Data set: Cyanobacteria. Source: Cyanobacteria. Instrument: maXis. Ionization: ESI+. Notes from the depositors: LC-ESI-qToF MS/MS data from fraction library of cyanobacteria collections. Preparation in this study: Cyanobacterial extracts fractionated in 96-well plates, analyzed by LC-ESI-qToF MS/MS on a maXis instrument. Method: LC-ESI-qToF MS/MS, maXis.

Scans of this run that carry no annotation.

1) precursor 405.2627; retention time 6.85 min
405.2625 <100>, 309.1669 <31>, 165.0611 <31>, 147.0408 <30>, 349.2007 <29>, 231.1480 <29>, 337.1392 <29>, 207.1765 <28>, 305.1362 <28>, 323.2472 <28>, 140.9117 <27>, 305.0945 <27>, 403.3980 <27>, 148.9096 <26>, 227.0186 <26>, 337.9582 <26>, 362.8943 <26>, 335.2419 <25>, 357.2077 <25>, 188.9248 <25>, 307.2708 <25>, 338.2509 <25>, 265.1463 <24>, 273.9543 <24>, 303.1581 <24>, 158.9620 <23>, 229.0802 <23>, 243.1724 <23>, 304.0977 <23>, 382.8550 <23>, 403.2462 <23>, 403.3541 <23>, 163.0754 <23>, 245.1669 <23>, 108.9898 <22>, 205.1023 <22>

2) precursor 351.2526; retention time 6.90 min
351.2508 <100>, 349.2360 <47>, 349.1803 <8>, 309.2023 <3>, 348.2432 <3>, 191.1470 <3>, 319.2241 <3>, 226.1232 <3>, 308.2555 <2>, 195.1016 <2>, 210.1403 <2>, 331.1701 <2>, 348.7481 <2>, 261.1469 <2>, 183.0792 <2>, 203.1038 <2>, 246.1982 <2>, 109.0980 <2>, 190.1313 <2>, 145.1000 <2>, 182.0938 <2>, 321.1364 <2>, 220.9345 <2>, 227.1658 <2>, 263.1284 <2>, 270.3066 <2>, 287.2001 <2>, 159.0879 <2>, 313.2262 <2>, 340.2267 <2>, 121.0264 <2>, 220.1839 <2>, 234.0861 <2>, 252.0781 <2>, 279.0836 <2>, 348.9964 <2>

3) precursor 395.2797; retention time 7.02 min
395.2770 <100>, 393.2635 <15>, 393.2084 <6>, 265.1323 <6>, 192.0556 <5>, 245.1083 <5>, 205.1256 <5>, 251.2158 <4>, 182.0813 <4>, 231.1053 <4>, 357.1471 <4>, 175.0797 <4>, 311.1335 <4>, 367.1749 <4>, 270.2545 <4>, 293.1588 <4>, 319.8995 <4>, 374.1900 <4>, 121.0700 <4>, 207.0990 <4>, 393.0846 <4>, 327.2411 <4>, 123.0796 <4>, 149.0285 <4>, 190.0971 <4>, 333.1497 <4>, 168.0683 <3>, 185.1364 <3>, 203.1034 <3>, 278.1795 <3>, 295.1496 <3>, 315.2235 <3>, 350.0300 <3>, 188.1732 <3>, 205.0165 <3>, 209.1142 <3>

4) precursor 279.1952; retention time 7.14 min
279.1942 <100>, 277.1811 <34>, 149.0246 <26>, 150.0263 <12>, 277.1417 <12>, 93.0685 <10>, 123.1216 <10>, 135.0494 <10>, 153.1304 <10>, 165.1275 <10>, 224.1225 <10>, 214.9210 <10>, 198.0140 <9>, 236.0048 <9>, 189.1327 <9>, 151.9850 <8>, 261.1435 <8>, 137.1341 <8>, 203.2000 <8>, 236.2036 <8>, 231.1721 <8>, 235.1344 <8>, 235.1008 <8>, 161.1447 <8>, 177.1635 <8>, 217.2067 <8>, 277.0919 <8>, 107.0498 <7>, 120.0889 <7>, 111.0793 <7>, 175.1588 <7>, 240.1623 <7>, 182.1647 <7>, 109.1041 <7>, 188.0751 <7>, 50.0740 <7>

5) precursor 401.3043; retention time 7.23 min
401.3038 <100>, 381.1989 <9>, 259.1550 <8>, 399.3025 <7>, 337.2384 <7>, 170.1281 <6>, 399.2094 <6>, 399.2492 <6>, 163.0829 <6>, 359.2164 <6>, 371.2855 <6>, 153.0515 <6>, 271.0816 <5>, 321.2392 <5>, 244.1039 <5>, 260.1569 <5>, 99.9706 <5>, 222.1604 <5>, 347.8888 <5>, 309.2340 <5>, 273.0851 <5>, 141.0321 <5>, 398.2423 <5>, 231.0993 <5>, 105.0741 <4>, 190.0175 <4>, 217.0280 <4>, 251.1590 <4>, 296.1169 <4>, 317.1364 <4>, 99.0416 <4>, 216.7949 <4>, 302.1399 <4>, 319.2286 <4>, 222.1157 <4>, 250.1508 <4>

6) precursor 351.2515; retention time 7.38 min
351.2515 <100>, 349.2352 <47>, 349.1860 <20>, 178.0755 <9>, 228.1100 <9>, 235.0912 <8>, 239.0099 <8>, 283.9240 <7>, 91.0558 <7>, 310.1792 <7>, 195.1427 <7>, 205.0990 <6>, 65.9208 <6>, 216.0862 <6>, 209.0939 <6>, 331.2995 <6>, 119.0138 <6>, 324.1487 <6>, 105.0678 <6>, 167.0738 <6>, 273.8944 <6>, 348.3192 <6>, 139.0420 <6>, 141.0674 <6>, 167.1381 <6>, 188.1184 <6>, 323.2322 <6>, 151.1151 <5>, 236.0961 <5>, 242.2852 <5>, 251.1219 <5>, 135.0793 <5>, 137.0607 <5>, 181.0488 <5>, 267.1228 <5>, 269.1464 <5>

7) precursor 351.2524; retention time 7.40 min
351.2502 <100>, 349.2298 <19>, 221.0816 <7>, 159.0896 <6>, 169.0265 <6>, 237.8144 <6>, 129.0739 <6>, 149.1296 <6>, 332.2199 <6>, 229.0976 <6>, 249.1129 <5>, 186.0985 <5>, 302.9597 <5>, 348.2520 <5>, 349.1859 <5>, 97.0437 <5>, 137.1035 <5>, 207.1673 <5>, 213.1097 <5>, 349.3860 <5>, 115.9895 <5>, 281.9522 <4>, 303.7603 <4>, 158.9415 <4>, 211.0608 <4>, 267.8875 <4>, 338.2353 <4>, 139.0349 <4>, 195.1314 <4>, 291.2398 <4>, 305.2014 <4>, 321.8952 <4>, 237.0815 <4>, 348.1629 <4>

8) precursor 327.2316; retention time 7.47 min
233.1891 <100>, 286.3082 <82>, 325.2213 <81>, 221.0877 <70>, 209.1133 <68>, 282.1195 <62>, 231.0870 <59>, 119.0877 <57>, 285.1761 <57>, 149.0988 <56>, 283.2322 <55>, 311.2689 <55>, 213.0982 <54>, 159.0872 <52>, 146.0240 <51>, 155.1040 <50>, 191.1795 <49>, 309.6818 <48>, 271.1318 <44>, 325.1633 <44>, 195.1177 <43>, 261.9991 <43>, 133.8954 <42>, 136.1197 <42>, 217.0409 <42>, 135.0769 <41>, 187.1317 <41>, 201.1595 <41>, 212.1725 <41>, 253.2065 <41>, 279.1924 <41>, 303.2925 <41>, 273.0750 <40>, 121.0983 <39>, 285.2921 <38>, 74.0037 <37>

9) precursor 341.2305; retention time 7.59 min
180.1117 <100>, 239.1207 <29>, 195.0989 <27>, 110.0346 <16>, 181.1143 <14>, 123.0421 <11>, 137.0542 <10>, 269.1342 <10>, 151.0706 <10>, 235.1352 <10>, 249.1453 <10>, 105.0743 <9>, 109.0277 <9>, 209.1118 <9>, 213.0757 <9>, 111.0405 <9>, 239.2538 <9>, 339.1778 <9>, 157.0085 <9>, 96.0142 <8>, 163.1188 <8>, 196.8846 <8>, 180.0093 <8>, 311.0992 <8>, 311.1518 <8>, 111.0061 <8>, 166.1035 <8>, 302.9367 <8>, 303.2305 <8>, 299.8930 <8>, 240.1263 <7>, 258.1649 <7>, 301.0831 <7>, 141.1282 <7>, 151.1156 <7>, 189.0837 <7>

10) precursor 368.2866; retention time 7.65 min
368.2841 <100>, 325.2107 <44>, 326.2182 <31>, 365.2706 <16>, 366.2666 <15>, 253.1085 <13>, 366.1923 <12>, 227.0753 <12>, 196.7948 <12>, 161.1319 <12>, 252.1154 <11>, 241.1808 <11>, 301.2183 <11>, 223.1253 <11>, 275.1904 <11>, 276.6945 <11>, 314.1877 <10>, 327.1942 <10>, 210.1225 <10>, 265.0779 <10>, 282.8789 <10>, 289.1825 <10>, 123.0442 <9>, 272.0928 <9>, 279.1461 <9>, 202.9956 <9>, 261.7062 <9>, 314.2547 <9>, 319.2768 <9>, 219.1717 <9>, 221.0819 <9>, 181.0944 <9>, 327.2306 <9>, 339.1144 <9>, 85.1027 <8>, 225.0735 <8>

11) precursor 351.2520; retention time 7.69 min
351.2505 <100>, 263.1603 <10>, 293.2097 <7>, 349.2328 <6>, 349.1851 <5>, 249.1452 <3>, 294.2083 <3>, 237.1467 <3>, 333.2372 <3>, 331.3005 <3>, 269.0949 <3>, 194.1277 <3>, 321.2133 <3>, 165.0637 <2>, 221.0410 <2>, 195.1016 <2>, 201.1009 <2>, 345.8547 <2>, 273.0724 <2>, 164.1105 <2>, 207.1342 <2>, 319.2314 <2>, 213.1192 <2>, 285.1970 <2>, 216.8012 <2>, 281.3521 <2>, 105.0710 <2>, 195.1238 <2>, 228.1039 <2>, 197.0661 <2>, 200.9005 <2>, 313.2919 <2>, 151.0714 <2>, 178.1823 <2>, 277.1805 <2>, 192.1140 <2>

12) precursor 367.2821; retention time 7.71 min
367.2827 <100>, 327.2273 <12>, 365.2654 <12>, 325.2145 <5>, 210.1029 <5>, 343.2301 <5>, 265.1409 <4>, 365.1895 <4>, 185.0583 <4>, 166.0983 <4>, 338.1232 <4>, 364.2584 <4>, 177.0991 <3>, 324.7197 <3>, 231.2088 <3>, 287.0215 <3>, 345.2371 <3>, 286.3140 <3>, 263.1931 <3>, 365.3042 <3>, 129.0654 <3>, 125.0592 <3>, 145.1001 <3>, 230.1992 <3>, 225.1488 <3>, 257.1300 <3>, 267.1525 <3>, 344.2402 <3>, 346.1658 <3>, 174.0967 <3>, 209.1147 <3>, 109.0273 <3>, 159.0350 <3>, 161.0616 <3>, 206.1983 <3>, 213.0437 <3>

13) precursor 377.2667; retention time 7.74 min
377.2660 <100>, 231.0543 <6>, 193.0888 <6>, 276.8970 <6>, 321.2433 <5>, 375.2154 <5>, 147.0457 <5>, 360.8201 <5>, 121.1008 <5>, 111.0375 <5>, 326.6948 <5>, 259.1794 <5>, 270.2746 <5>, 316.9563 <4>, 169.0969 <4>, 364.2187 <4>, 218.8659 <4>, 168.9805 <4>, 242.1774 <4>, 277.1766 <4>, 335.2239 <4>, 348.2495 <4>, 357.3094 <4>, 115.1086 <4>, 265.1368 <4>, 277.1421 <4>, 278.2132 <4>, 375.3001 <4>

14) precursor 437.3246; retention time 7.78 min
437.3245 <100>, 435.3068 <59>, 281.1252 <6>, 405.3083 <5>, 204.1289 <5>, 167.0486 <5>, 303.2449 <5>, 309.1772 <5>, 371.1632 <5>, 195.0933 <4>, 421.2941 <4>, 135.0643 <4>, 406.2652 <4>, 165.0510 <4>, 206.1214 <4>, 376.9018 <4>, 229.0563 <4>, 277.2217 <4>, 277.1124 <4>, 375.2270 <4>, 434.3088 <4>, 123.0423 <4>, 361.1264 <4>, 107.9722 <4>, 278.1840 <4>, 323.1544 <4>, 326.9071 <4>, 137.0558 <4>, 205.0882 <4>, 366.7220 <4>, 187.0723 <4>, 262.1803 <4>, 274.1917 <4>, 338.1926 <4>, 371.2249 <4>, 434.2579 <4>

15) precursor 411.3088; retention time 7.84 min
411.3099 <100>, 409.2948 <23>, 295.1946 <14>, 408.2732 <12>, 358.0961 <11>, 371.1614 <11>, 110.9704 <11>, 131.0010 <10>, 313.2003 <10>, 275.0788 <10>, 223.1377 <10>, 252.1729 <10>, 312.1811 <10>, 263.1578 <9>, 261.1341 <9>, 221.1476 <9>, 234.1805 <9>, 236.1396 <9>, 271.1194 <9>, 337.1687 <9>, 313.1679 <9>, 170.1284 <8>, 367.0803 <8>, 378.2668 <8>, 287.1631 <8>, 297.1801 <8>, 331.1267 <8>, 393.2314 <8>, 122.9518 <8>, 350.0977 <8>, 242.0413 <7>, 314.1143 <7>, 329.0984 <7>, 298.1860 <7>, 354.8949 <7>, 122.0905 <7>

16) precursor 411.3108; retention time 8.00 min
411.3091 <100>, 409.2144 <12>, 195.0979 <9>, 409.2976 <8>, 377.2606 <7>, 235.0613 <7>, 213.0029 <7>, 334.2444 <7>, 371.1662 <7>, 305.1677 <6>, 279.1533 <6>, 206.1296 <6>, 230.0360 <6>, 378.2778 <6>, 372.1646 <6>, 209.1088 <6>, 324.8307 <6>, 227.1447 <6>, 275.0688 <6>, 293.2207 <6>, 186.1046 <5>, 257.0500 <5>, 272.3363 <5>, 288.9174 <5>, 370.7150 <5>, 385.8631 <5>, 167.1385 <5>, 296.1729 <5>, 381.1516 <5>, 182.0977 <5>, 242.0288 <5>, 109.1042 <5>, 333.2384 <5>, 254.0914 <5>, 369.1954 <5>, 199.0994 <5>

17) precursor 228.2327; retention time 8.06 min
228.2332 <100>, 177.1602 <23>, 145.9358 <18>, 186.9592 <13>, 103.0284 <9>, 121.1009 <9>, 195.1748 <9>, 165.9243 <8>, 120.0872 <8>, 196.1759 <8>, 107.0852 <7>, 185.0938 <7>, 171.1374 <7>, 178.1637 <7>, 124.9304 <7>, 188.9965 <7>, 58.9119 <7>, 125.1018 <6>, 71.0720 <6>, 135.1170 <6>, 202.0280 <6>, 136.1204 <6>

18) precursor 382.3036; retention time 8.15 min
382.3021 <100>, 380.2786 <83>, 161.1320 <41>, 318.2787 <38>, 337.7056 <37>, 379.2799 <36>, 340.9608 <35>, 344.2057 <35>, 109.0999 <33>, 335.8504 <33>, 175.9498 <33>, 108.0900 <32>, 335.1251 <32>, 376.9476 <32>, 169.0475 <31>, 237.1434 <31>, 363.1405 <31>, 209.0769 <30>, 282.0865 <30>, 212.0425 <30>, 220.1422 <30>, 223.9348 <30>, 235.0885 <30>, 169.0786 <29>, 239.1456 <29>, 257.0434 <28>, 166.0672 <28>, 252.1314 <28>, 253.1436 <27>, 287.0615 <26>, 339.0986 <26>, 193.0554 <25>, 280.1280 <25>

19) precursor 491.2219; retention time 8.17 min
387.1565 <100>, 491.2187 <56>, 388.1625 <25>, 223.1285 <17>, 363.1806 <15>, 489.2980 <15>, 288.9199 <13>, 271.1550 <12>, 197.0392 <11>, 369.6693 <11>, 286.9536 <11>, 293.0193 <10>, 352.6935 <10>, 282.9160 <10>, 472.3477 <10>, 485.9422 <10>, 121.0591 <9>, 221.0792 <9>, 300.9099 <9>, 373.1324 <9>, 216.9301 <9>, 406.9186 <9>, 331.1761 <9>, 132.1009 <9>, 223.1005 <9>, 307.1904 <9>, 365.2657 <9>, 237.1097 <8>, 277.1068 <8>, 413.2332 <8>, 279.2228 <8>, 329.2025 <8>, 387.2556 <8>, 453.1664 <8>, 137.1481 <8>, 211.0960 <8>

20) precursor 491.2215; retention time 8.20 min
387.1550 <100>, 491.2199 <73>, 388.1608 <34>, 288.9251 <15>, 489.3145 <13>, 389.1709 <7>, 489.2615 <7>, 409.1580 <6>, 411.1690 <5>, 165.0560 <5>, 331.1555 <5>, 405.2788 <5>, 216.9212 <4>, 313.1732 <4>, 488.2923 <4>, 139.1057 <4>, 265.1658 <4>, 388.1140 <4>, 332.1956 <4>, 335.2271 <4>, 390.1740 <4>, 393.2537 <4>, 453.7897 <4>, 304.1290 <4>, 353.2845 <4>, 403.3302 <4>, 423.1630 <4>, 171.1187 <4>, 242.2888 <4>, 388.2492 <4>, 400.6769 <4>, 133.0841 <4>, 193.0832 <4>, 269.1046 <4>, 371.6887 <4>, 220.9315 <4>

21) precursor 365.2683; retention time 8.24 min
249.1462 <100>, 365.2657 <69>, 250.1480 <36>, 347.2530 <10>, 237.1473 <8>, 248.1367 <7>, 251.1515 <7>, 179.1067 <7>, 277.1776 <6>, 327.2283 <5>, 110.0330 <5>, 305.2275 <5>, 348.2610 <4>, 363.2526 <3>, 345.2806 <3>, 272.1092 <3>, 220.1470 <3>, 180.1049 <3>, 232.1350 <3>, 189.0083 <3>, 177.1315 <3>, 165.0833 <3>, 219.1353 <3>, 247.1478 <3>, 324.3783 <3>, 253.1466 <3>, 261.2119 <3>, 138.0639 <3>, 208.1437 <3>, 195.0984 <2>, 305.1984 <2>, 191.0091 <2>, 195.0789 <2>, 209.1257 <2>, 285.1558 <2>, 167.0688 <2>

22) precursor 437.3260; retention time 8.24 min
437.3230 <100>, 221.1148 <27>, 195.0984 <9>, 249.1478 <8>, 192.1117 <8>, 111.0121 <8>, 302.1640 <8>, 227.1293 <7>, 270.9943 <7>, 343.1761 <7>, 388.8232 <6>, 153.0859 <6>, 193.1219 <6>, 222.1232 <6>, 109.0562 <6>, 149.0892 <6>, 261.0821 <6>, 291.2017 <6>, 339.2100 <6>, 361.3033 <6>, 435.3033 <6>, 149.0211 <6>, 338.2760 <6>, 403.2856 <6>, 435.2697 <6>, 128.0385 <5>, 235.1036 <5>, 254.8910 <5>, 293.2080 <5>, 388.2741 <5>, 147.8356 <5>, 335.1831 <5>, 180.1103 <5>, 225.1034 <5>, 345.2436 <5>, 85.0679 <5>

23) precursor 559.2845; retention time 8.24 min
339.1340 <100>, 340.1391 <35>, 428.2120 <18>, 243.1315 <15>, 429.2207 <14>, 288.9181 <10>, 341.1405 <9>, 424.2011 <9>, 430.2183 <8>, 319.1286 <7>, 253.2067 <7>, 431.1948 <6>, 137.0589 <6>, 305.1671 <6>, 413.1912 <6>, 415.2053 <6>, 170.1076 <6>, 425.2062 <6>, 443.3058 <6>, 339.0964 <5>, 283.1535 <5>, 320.0240 <5>, 462.2084 <5>, 557.3677 <5>, 249.1101 <5>, 261.1013 <5>, 165.0915 <5>, 265.1363 <5>, 373.2089 <5>, 179.0436 <5>, 220.9295 <5>, 361.1974 <5>, 432.2367 <5>, 461.2036 <5>, 469.6740 <5>, 104.9925 <5>

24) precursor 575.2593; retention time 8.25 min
355.1085 <100>, 444.1833 <27>, 356.1127 <17>, 445.1856 <15>, 357.1074 <15>, 428.2123 <11>, 573.3207 <9>, 575.2643 <8>, 375.1336 <8>, 154.0353 <8>, 462.7562 <8>, 250.9540 <8>, 498.4888 <7>, 243.0976 <7>, 573.3806 <7>, 154.9926 <7>, 191.0723 <7>, 289.0912 <7>, 180.0729 <7>, 223.0243 <7>, 235.0792 <7>, 271.0795 <7>, 414.1963 <7>, 491.3083 <7>, 327.1799 <7>, 363.1174 <7>, 271.1286 <7>, 349.2708 <7>, 372.1678 <6>, 374.7983 <6>, 431.2402 <6>, 474.1785 <6>, 257.0769 <6>, 286.3099 <6>, 358.1217 <6>, 379.1728 <6>

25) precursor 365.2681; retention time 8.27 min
365.2664 <100>, 249.1461 <60>, 307.2255 <27>, 277.1792 <16>, 347.2530 <15>, 222.1563 <14>, 263.1594 <14>, 149.0932 <12>, 191.1387 <9>, 293.2095 <9>, 237.1440 <7>, 348.2630 <7>, 208.1401 <7>, 327.2299 <7>, 291.1978 <6>, 345.2419 <6>, 193.1170 <6>, 180.1134 <6>, 250.1473 <6>, 197.1161 <5>, 226.9499 <5>, 235.1280 <5>, 305.2134 <5>, 207.1332 <5>, 251.1588 <4>, 63.9724 <4>, 110.0325 <4>, 158.9653 <4>, 179.1024 <4>, 248.1344 <4>, 349.2600 <4>, 287.1370 <4>, 223.1321 <4>, 231.0661 <4>, 268.1631 <4>, 150.1060 <4>

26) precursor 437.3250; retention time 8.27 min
437.3230 <100>, 221.1151 <25>, 192.1126 <24>, 435.3396 <9>, 291.1924 <8>, 388.2507 <8>, 367.4458 <7>, 222.1960 <7>, 82.0484 <6>, 241.8891 <6>, 395.3289 <6>, 122.0705 <6>, 238.1096 <6>, 322.1494 <6>, 209.1144 <6>, 155.1166 <5>, 235.1312 <5>, 263.2035 <5>, 128.9521 <5>, 365.2671 <5>, 409.1696 <5>, 378.2700 <5>, 149.0927 <5>, 336.1827 <5>, 312.2579 <5>, 334.1712 <5>, 165.0890 <5>, 220.9342 <5>, 375.2533 <5>, 401.7646 <5>, 207.1133 <5>, 371.8226 <5>, 292.1853 <5>, 353.1158 <5>, 222.1219 <4>, 293.2032 <4>

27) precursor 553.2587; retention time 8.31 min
553.2580 <100>, 551.3572 <28>, 339.1835 <15>, 353.1596 <12>, 323.1473 <12>, 257.1906 <11>, 193.0501 <10>, 231.1119 <10>, 288.9159 <9>, 348.2311 <9>, 373.2444 <9>, 293.1697 <9>, 297.1766 <9>, 301.1244 <9>, 251.1343 <8>, 295.1424 <8>, 418.4443 <8>, 107.0849 <8>, 453.2095 <8>, 473.3263 <8>, 181.0841 <8>, 192.1112 <8>, 528.9817 <8>, 209.1118 <8>, 235.1255 <8>, 335.1854 <8>, 335.2568 <8>, 364.2568 <8>, 486.8558 <8>, 455.2283 <8>, 551.2161 <8>, 392.2416 <8>, 451.2924 <8>, 175.0748 <7>, 186.9142 <7>, 199.1275 <7>

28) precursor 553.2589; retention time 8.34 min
553.2556 <100>, 550.3535 <18>, 226.9465 <14>, 551.3577 <13>, 195.0985 <12>, 265.1104 <12>, 423.2226 <12>, 140.0695 <12>, 224.1432 <11>, 518.3253 <11>, 269.1402 <11>, 406.2765 <11>, 276.1355 <10>, 372.1757 <10>, 519.3222 <10>, 519.8348 <10>, 429.3004 <10>, 449.2552 <10>, 263.1628 <10>, 337.1681 <10>, 423.1625 <10>, 543.3847 <10>, 239.0594 <9>, 251.0974 <9>, 91.0483 <9>, 236.1392 <9>, 293.7248 <9>, 321.1323 <9>, 355.1230 <9>, 341.1736 <9>, 421.2284 <9>, 196.1004 <9>, 153.0515 <9>, 220.9330 <9>, 223.0601 <9>, 302.0881 <9>

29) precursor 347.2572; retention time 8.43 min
347.2564 <100>, 345.2392 <11>, 345.2752 <4>, 269.7775 <3>, 341.9134 <2>, 182.1594 <2>, 192.8123 <2>, 292.0190 <2>, 233.1188 <2>, 241.0391 <2>, 345.1687 <2>, 329.2823 <2>, 145.0952 <1>, 171.1109 <1>, 331.1917 <1>, 265.1432 <1>, 281.9097 <1>, 303.0230 <1>, 307.1418 <1>, 315.1343 <1>, 335.8908 <1>, 153.1256 <1>, 160.8443 <1>, 177.0100 <1>, 188.1189 <1>, 327.2848 <1>, 232.8970 <1>, 265.0525 <1>, 332.0215 <1>, 159.0098 <1>, 231.1783 <1>, 260.0899 <1>, 263.1929 <1>, 325.2575 <1>, 135.1166 <1>

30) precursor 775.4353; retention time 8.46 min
399.2103 <100>, 400.2155 <26>, 401.2101 <17>, 402.2087 <5>, 451.2628 <4>, 226.9498 <2>, 93.0724 <2>, 368.3051 <2>, 248.1003 <2>
